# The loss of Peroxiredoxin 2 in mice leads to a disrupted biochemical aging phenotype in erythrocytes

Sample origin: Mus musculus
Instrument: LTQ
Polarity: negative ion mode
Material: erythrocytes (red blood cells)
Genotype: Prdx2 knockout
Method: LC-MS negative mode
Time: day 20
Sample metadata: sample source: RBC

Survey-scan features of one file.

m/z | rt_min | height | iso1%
264.9 | 0.56 | 5.5e5 | 4
132.1 | 0.56 | 1.2e5 | -
530.8 | 0.56 | 6.1e4 | 8
339.0 | 0.56 | 3.1e4 | 8
450.8 | 0.57 | 3.3e4 | -
167.1 | 0.57 | 2.8e4 | 10
371.0 | 0.57 | 1.4e4 | 10
185.0 | 0.58 | 1.6e5 | 6
362.8 | 0.59 | 4.5e4 | 13
283.0 | 0.59 | 3.2e4 | -
169.0 | 0.60 | 3.7e4 | -
380.7 | 0.60 | 1.9e4 | -
259.1 | 0.60 | 1.9e4 | 15
143.0 | 0.61 | 9.1e4 | 5
130.1 | 0.61 | 1.7e4 | -
229.1 | 0.61 | 1.5e4 | -
195.0 | 0.62 | 3.8e5 | -
292.8 | 0.62 | 2.1e5 | -
390.6 | 0.62 | 1.7e5 | 2
488.5 | 0.62 | 1.1e5 | -
586.5 | 0.62 | 4.4e4 | -
171.1 | 0.62 | 2.5e4 | -
122.4 | 0.62 | 1.7e4 | -
364.7 | 0.62 | 1.6e4 | -
506.0 | 0.62 | 2.0e4 | 14
708.7 | 0.64 | 4.1e4 | -
565.1 | 0.64 | 3.1e4 | -
207.0 | 0.64 | 3.0e4 | -
159.0 | 0.64 | 2.7e4 | -
133.0 | 0.64 | 2.6e5 | -
135.0 | 0.64 | 9.9e4 | -
611.1 | 0.64 | 8.4e4 | -
141.0 | 0.65 | 3.8e4 | -
515.2 | 0.65 | 3.4e4 | -
302.8 | 0.65 | 2.5e4 | -
512.6 | 0.65 | 1.8e4 | -
329.1 | 0.65 | 1.7e4 | -
182.0 | 0.65 | 1.4e4 | -
195.8 | 0.66 | 8.7e4 | 15
193.8 | 0.66 | 8.3e4 | -
197.7 | 0.66 | 6.4e4 | -
460.3 | 0.66 | 5.2e4 | -
462.5 | 0.66 | 4.5e4 | -
464.4 | 0.66 | 3.6e4 | -
514.7 | 0.66 | 3.4e4 | -
517.4 | 0.66 | 3.3e4 | -
513.5 | 0.66 | 2.9e4 | -
519.3 | 0.66 | 2.4e4 | -
463.6 | 0.66 | 2.3e4 | -
99.2 | 0.66 | 2.5e5 | -
200.9 | 0.66 | 3.1e4 | -
198.9 | 0.66 | 2.2e4 | -
119.0 | 0.67 | 1.5e5 | -
398.6 | 0.67 | 3.5e4 | -
176.9 | 0.67 | 3.5e4 | -
394.6 | 0.67 | 3.4e4 | -
109.1 | 0.67 | 2.7e4 | -
111.0 | 0.67 | 2.4e4 | -
155.0 | 0.67 | 2.1e4 | -
217.0 | 0.67 | 2.0e4 | -
225.0 | 0.67 | 2.0e4 | -
386.6 | 0.67 | 1.7e4 | -
524.3 | 0.67 | 1.7e4 | -
476.6 | 0.67 | 1.5e4 | -
450.6 | 0.68 | 7.0e4 | 29
250.8 | 0.68 | 6.1e4 | -
125.1 | 0.68 | 5.7e4 | -
121.0 | 0.68 | 5.7e4 | -
202.9 | 0.68 | 5.7e4 | -
218.9 | 0.68 | 5.4e4 | -
633.2 | 0.68 | 4.9e4 | 50
434.2 | 0.68 | 3.9e4 | -
234.8 | 0.68 | 3.3e4 | -
334.7 | 0.68 | 3.1e4 | -
532.7 | 0.68 | 3.1e4 | -
137.0 | 0.68 | 3.0e4 | -
424.7 | 0.68 | 3.0e4 | -
458.5 | 0.68 | 2.8e4 | -
324.7 | 0.68 | 2.7e4 | -
602.8 | 0.68 | 2.7e4 | -
487.7 | 0.68 | 2.7e4 | -
649.4 | 0.68 | 2.6e4 | -
484.7 | 0.68 | 2.6e4 | -
252.6 | 0.68 | 2.6e4 | -
346.7 | 0.68 | 2.6e4 | -
465.6 | 0.68 | 2.5e4 | -
340.6 | 0.68 | 2.2e4 | -
527.7 | 0.68 | 2.2e4 | 51
478.5 | 0.68 | 2.1e4 | -
414.6 | 0.68 | 2.0e4 | 43
530.7 | 0.68 | 2.0e4 | -
436.8 | 0.68 | 2.0e4 | -
518.8 | 0.68 | 1.9e4 | -
588.3 | 0.68 | 1.9e4 | -
221.0 | 0.68 | 1.9e4 | -
595.3 | 0.68 | 1.9e4 | -
422.8 | 0.68 | 1.8e4 | -
402.5 | 0.68 | 1.8e4 | -
613.2 | 0.68 | 1.8e4 | -
646.2 | 0.68 | 1.8e4 | -
709.7 | 0.68 | 1.7e4 | -
675.2 | 0.68 | 1.7e4 | -
637.6 | 0.68 | 1.7e4 | -
320.7 | 0.68 | 1.6e4 | -
406.7 | 0.68 | 1.6e4 | -
438.7 | 0.68 | 1.6e4 | -
441.9 | 0.68 | 1.5e4 | -
392.6 | 0.68 | 1.5e4 | -
642.7 | 0.68 | 1.5e4 | -
677.7 | 0.68 | 1.4e4 | -
403.7 | 0.68 | 1.4e4 | -
585.5 | 0.68 | 1.4e4 | -
256.8 | 0.68 | 1.4e4 | -
503.5 | 0.68 | 1.3e4 | -
145.0 | 0.69 | 5.3e5 | 4
244.8 | 0.69 | 2.7e5 | -
228.8 | 0.69 | 2.0e5 | -
305.2 | 0.69 | 1.4e5 | 34
260.8 | 0.69 | 9.4e4 | -
344.6 | 0.69 | 9.3e4 | -
366.6 | 0.69 | 8.9e4 | 14
266.8 | 0.69 | 8.5e4 | -
328.6 | 0.69 | 8.2e4 | -
350.7 | 0.69 | 7.6e4 | 13
466.4 | 0.69 | 6.4e4 | -
449.9 | 0.69 | 5.4e4 | -
382.6 | 0.69 | 5.0e4 | -
550.0 | 0.69 | 4.9e4 | 33
388.6 | 0.69 | 4.3e4 | 19
129.1 | 0.69 | 4.2e4 | -
488.5 | 0.69 | 4.1e4 | 38
428.3 | 0.69 | 3.7e4 | -
456.6 | 0.69 | 3.7e4 | 30
556.2 | 0.69 | 3.7e4 | -
404.7 | 0.69 | 3.3e4 | -
448.7 | 0.69 | 3.3e4 | -
360.7 | 0.69 | 3.2e4 | -
490.5 | 0.69 | 3.1e4 | -
534.5 | 0.69 | 3.1e4 | -
471.8 | 0.69 | 3.0e4 | -
312.6 | 0.69 | 3.0e4 | -
482.6 | 0.69 | 2.9e4 | 45
432.9 | 0.69 | 2.9e4 | -
444.6 | 0.69 | 2.8e4 | -
411.9 | 0.69 | 2.7e4 | -
419.6 | 0.69 | 2.7e4 | -
516.3 | 0.69 | 2.7e4 | -
504.6 | 0.69 | 2.7e4 | -
480.8 | 0.69 | 2.6e4 | -
492.6 | 0.69 | 2.6e4 | -
418.1 | 0.69 | 2.6e4 | -
647.3 | 0.69 | 2.5e4 | 64
500.5 | 0.69 | 2.5e4 | -
366.0 | 0.69 | 2.5e4 | -
566.5 | 0.69 | 2.5e4 | -
446.6 | 0.69 | 2.4e4 | -
440.6 | 0.69 | 2.4e4 | -
508.5 | 0.69 | 2.4e4 | -
518.4 | 0.69 | 2.3e4 | -
697.9 | 0.69 | 2.3e4 | -
525.6 | 0.69 | 2.3e4 | -
434.9 | 0.69 | 2.2e4 | -
127.1 | 0.69 | 2.2e4 | -
412.8 | 0.69 | 2.1e4 | -
570.7 | 0.69 | 2.1e4 | -
609.4 | 0.69 | 2.1e4 | -
522.6 | 0.69 | 2.1e4 | -
485.7 | 0.69 | 2.1e4 | -
430.6 | 0.69 | 2.1e4 | -
626.4 | 0.69 | 2.0e4 | -
652.5 | 0.69 | 2.0e4 | -
520.6 | 0.69 | 2.0e4 | -
555.3 | 0.69 | 2.0e4 | -
571.8 | 0.69 | 1.9e4 | -
517.8 | 0.69 | 1.9e4 | -
561.6 | 0.69 | 1.9e4 | -
580.6 | 0.69 | 1.9e4 | -
604.2 | 0.69 | 1.9e4 | -
445.7 | 0.69 | 1.9e4 | -
574.4 | 0.69 | 1.9e4 | -
655.2 | 0.69 | 1.9e4 | -
408.9 | 0.69 | 1.9e4 | -
753.2 | 0.69 | 1.9e4 | -
542.6 | 0.69 | 1.8e4 | -
447.8 | 0.69 | 1.8e4 | -
431.8 | 0.69 | 1.8e4 | -
439.6 | 0.69 | 1.8e4 | -
470.7 | 0.69 | 1.7e4 | -
651.2 | 0.69 | 1.7e4 | -
565.6 | 0.69 | 1.7e4 | -
461.6 | 0.69 | 1.7e4 | -
629.0 | 0.69 | 1.7e4 | 57
397.5 | 0.69 | 1.7e4 | -
538.8 | 0.69 | 1.7e4 | -
671.4 | 0.69 | 1.7e4 | -
538.3 | 0.69 | 1.7e4 | -
384.8 | 0.69 | 1.7e4 | -
689.3 | 0.69 | 1.7e4 | -
543.9 | 0.69 | 1.6e4 | -
584.5 | 0.69 | 1.6e4 | -
531.6 | 0.69 | 1.6e4 | -
356.6 | 0.69 | 1.6e4 | -
420.6 | 0.69 | 1.6e4 | 43
622.4 | 0.69 | 1.6e4 | -
443.6 | 0.69 | 1.5e4 | -
662.6 | 0.69 | 1.5e4 | -
644.6 | 0.69 | 1.5e4 | -
262.9 | 0.69 | 1.5e4 | -
539.9 | 0.69 | 1.5e4 | -
288.9 | 0.69 | 1.5e4 | -
610.4 | 0.69 | 1.4e4 | -
855.4 | 0.69 | 1.4e4 | -
511.6 | 0.69 | 1.4e4 | -
811.3 | 0.69 | 1.4e4 | -
620.4 | 0.69 | 1.4e4 | -
843.4 | 0.69 | 1.3e4 | -
272.9 | 0.69 | 1.3e4 | -
526.3 | 0.69 | 1.3e4 | -
161.0 | 0.69 | 3.6e5 | 4
472.6 | 0.69 | 3.4e4 | 40
328.0 | 0.69 | 3.4e4 | -
173.0 | 0.69 | 2.9e4 | -
282.8 | 0.69 | 2.9e4 | -
640.5 | 0.69 | 2.7e4 | -
540.6 | 0.69 | 2.7e4 | 43
533.6 | 0.69 | 2.4e4 | -
495.8 | 0.69 | 2.3e4 | -
428.8 | 0.69 | 2.2e4 | -
488.8 | 0.69 | 2.2e4 | -
564.4 | 0.69 | 2.1e4 | -
721.3 | 0.69 | 2.1e4 | -
246.9 | 0.69 | 2.1e4 | -
650.3 | 0.69 | 2.1e4 | -
672.3 | 0.69 | 2.1e4 | -
510.6 | 0.69 | 2.0e4 | -
426.0 | 0.69 | 1.9e4 | -
575.9 | 0.69 | 1.9e4 | -
593.8 | 0.69 | 1.9e4 | -
591.5 | 0.69 | 1.9e4 | -
569.7 | 0.69 | 1.9e4 | -
868.5 | 0.69 | 1.9e4 | -
688.5 | 0.69 | 1.8e4 | -
541.4 | 0.69 | 1.8e4 | -
501.8 | 0.69 | 1.8e4 | -
719.7 | 0.69 | 1.8e4 | -
579.7 | 0.69 | 1.8e4 | -
548.7 | 0.69 | 1.8e4 | -
496.8 | 0.69 | 1.7e4 | 47
467.8 | 0.69 | 1.7e4 | -
708.8 | 0.69 | 1.7e4 | -
521.5 | 0.69 | 1.7e4 | -
537.6 | 0.69 | 1.6e4 | -
666.5 | 0.69 | 1.6e4 | -
693.8 | 0.69 | 1.6e4 | -
837.1 | 0.69 | 1.5e4 | -
734.0 | 0.69 | 1.5e4 | -
660.2 | 0.69 | 1.5e4 | -
632.2 | 0.69 | 1.4e4 | -
545.8 | 0.69 | 1.4e4 | -
727.5 | 0.69 | 1.4e4 | -
689.6 | 0.69 | 1.4e4 | -
499.7 | 0.69 | 1.3e4 | -
599.8 | 0.69 | 1.3e4 | -
606.4 | 0.69 | 1.3e4 | -
553.4 | 0.70 | 3.9e4 | -
222.1 | 0.70 | 3.4e4 | 17
475.7 | 0.70 | 2.9e4 | -
614.3 | 0.70 | 2.8e4 | -
507.6 | 0.70 | 2.8e4 | -
600.5 | 0.70 | 2.5e4 | -
552.6 | 0.70 | 2.3e4 | -
474.6 | 0.70 | 2.1e4 | -
578.8 | 0.70 | 2.1e4 | -
550.7 | 0.70 | 1.9e4 | -
738.2 | 0.70 | 1.9e4 | 61
695.6 | 0.70 | 1.8e4 | -
330.7 | 0.70 | 1.8e4 | -
683.0 | 0.70 | 1.7e4 | -
572.6 | 0.70 | 1.6e4 | -
659.2 | 0.70 | 1.6e4 | -
625.3 | 0.70 | 1.6e4 | -
398.0 | 0.70 | 1.5e4 | -
690.5 | 0.70 | 1.5e4 | -
324.0 | 0.70 | 1.5e4 | -
761.8 | 0.70 | 1.5e4 | 72
573.4 | 0.70 | 1.4e4 | -
845.4 | 0.70 | 1.4e4 | -
291.1 | 0.70 | 1.3e4 | -
760.8 | 0.70 | 1.3e4 | -
675.7 | 0.70 | 1.3e4 | -
232.1 | 0.71 | 1.4e5 | 9
184.4 | 0.71 | 6.4e4 | -
229.9 | 0.71 | 4.6e4 | -
268.0 | 0.71 | 4.5e4 | -
372.1 | 0.71 | 4.4e4 | -
269.2 | 0.71 | 4.4e4 | -
291.9 | 0.71 | 3.9e4 | -
407.8 | 0.71 | 2.5e4 | -
391.8 | 0.71 | 2.4e4 | -
810.5 | 0.71 | 2.1e4 | -
577.5 | 0.71 | 1.9e4 | -
684.7 | 0.71 | 1.8e4 | -
429.6 | 0.71 | 1.8e4 | -
548.1 | 0.71 | 1.8e4 | -
756.6 | 0.71 | 1.8e4 | 53
601.6 | 0.71 | 1.8e4 | -
736.1 | 0.71 | 1.7e4 | -
493.6 | 0.71 | 1.7e4 | -
331.9 | 0.71 | 1.7e4 | -
567.7 | 0.71 | 1.6e4 | -
713.4 | 0.71 | 1.6e4 | 52
592.5 | 0.71 | 1.6e4 | -
599.1 | 0.71 | 1.5e4 | -
667.6 | 0.71 | 1.5e4 | -
586.4 | 0.71 | 1.5e4 | -
504.0 | 0.71 | 1.5e4 | -
731.5 | 0.71 | 1.5e4 | -
680.8 | 0.71 | 1.4e4 | -
726.1 | 0.71 | 1.4e4 | -
329.9 | 0.71 | 1.4e4 | -
394.1 | 0.71 | 1.4e4 | -
638.4 | 0.71 | 1.4e4 | -
742.0 | 0.71 | 1.4e4 | -
846.4 | 0.71 | 1.4e4 | -
559.3 | 0.71 | 1.3e4 | -
186.1 | 0.71 | 1.2e6 | 8
185.3 | 0.71 | 2.2e5 | -
270.0 | 0.71 | 1.6e5 | 11
285.9 | 0.71 | 1.3e5 | 16
373.0 | 0.71 | 1.2e5 | 14
369.7 | 0.71 | 5.8e4 | 25
411.1 | 0.71 | 5.6e4 | -
307.9 | 0.71 | 5.4e4 | 13
453.7 | 0.71 | 5.1e4 | 47
469.7 | 0.71 | 5.0e4 | -
395.1 | 0.71 | 4.5e4 | 29
285.0 | 0.71 | 4.0e4 | -
494.8 | 0.71 | 3.1e4 | -
124.1 | 0.71 | 3.0e4 | -
231.0 | 0.71 | 3.0e4 | -
385.7 | 0.71 | 2.7e4 | -
556.7 | 0.71 | 2.6e4 | -
594.8 | 0.71 | 2.6e4 | -
696.9 | 0.71 | 2.3e4 | -
635.2 | 0.71 | 2.1e4 | -
678.7 | 0.71 | 2.1e4 | -
183.2 | 0.71 | 2.1e4 | -
765.9 | 0.71 | 2.0e4 | -
607.4 | 0.71 | 1.7e4 | -
781.1 | 0.71 | 1.7e4 | 71
596.0 | 0.71 | 1.7e4 | -
658.3 | 0.71 | 1.6e4 | -
692.6 | 0.71 | 1.6e4 | -
189.0 | 0.71 | 1.5e4 | -
254.2 | 0.71 | 1.5e4 | -
687.4 | 0.71 | 1.5e4 | -
806.8 | 0.71 | 1.4e4 | -
580.0 | 0.71 | 1.4e4 | -
554.9 | 0.71 | 1.4e4 | -
150.9 | 0.72 | 3.8e5 | 5
276.1 | 0.72 | 3.6e4 | -
353.8 | 0.72 | 3.6e4 | -
252.0 | 0.72 | 2.9e4 | -
491.7 | 0.72 | 2.4e4 | -
575.6 | 0.72 | 2.0e4 | -
179.1 | 0.72 | 2.0e4 | -
682.0 | 0.72 | 1.9e4 | -
167.1 | 0.72 | 1.8e4 | -
691.4 | 0.72 | 1.7e4 | -
636.9 | 0.72 | 1.6e4 | -
450.3 | 0.72 | 1.6e4 | -
665.8 | 0.72 | 1.4e4 | -
149.1 | 0.72 | 1.4e4 | -
597.9 | 0.73 | 1.8e4 | -
516.9 | 0.73 | 1.6e4 | -
122.2 | 0.74 | 2.3e4 | -
130.2 | 0.76 | 2.1e4 | -
154.1 | 0.76 | 1.3e4 | -
306.1 | 0.77 | 4.2e5 | 12
355.1 | 0.77 | 4.5e4 | 19
344.0 | 0.77 | 3.5e4 | 18
328.1 | 0.77 | 3.3e4 | 24
346.1 | 0.80 | 4.6e4 | 17
122.3 | 0.82 | 1.7e4 | -
228.1 | 0.83 | 1.5e4 | -
113.1 | 0.84 | 1.4e4 | -
288.1 | 0.90 | 2.3e4 | 15
150.3 | 0.92 | 1.4e4 | -
150.3 | 0.99 | 1.4e4 | -
151.1 | 1.11 | 3.4e5 | 7
107.1 | 1.12 | 1.3e5 | -
122.4 | 1.21 | 2.3e4 | -
168.0 | 1.23 | 7.4e4 | 12
455.0 | 1.23 | 2.6e4 | 21
229.8 | 1.23 | 1.8e4 | -
661.8 | 1.33 | 8.7e5 | 24
133.2 | 1.40 | 8.4e5 | 8
194.8 | 1.40 | 3.8e4 | 10
178.9 | 1.40 | 2.5e4 | 13
224.1 | 1.47 | 1.5e4 | 18
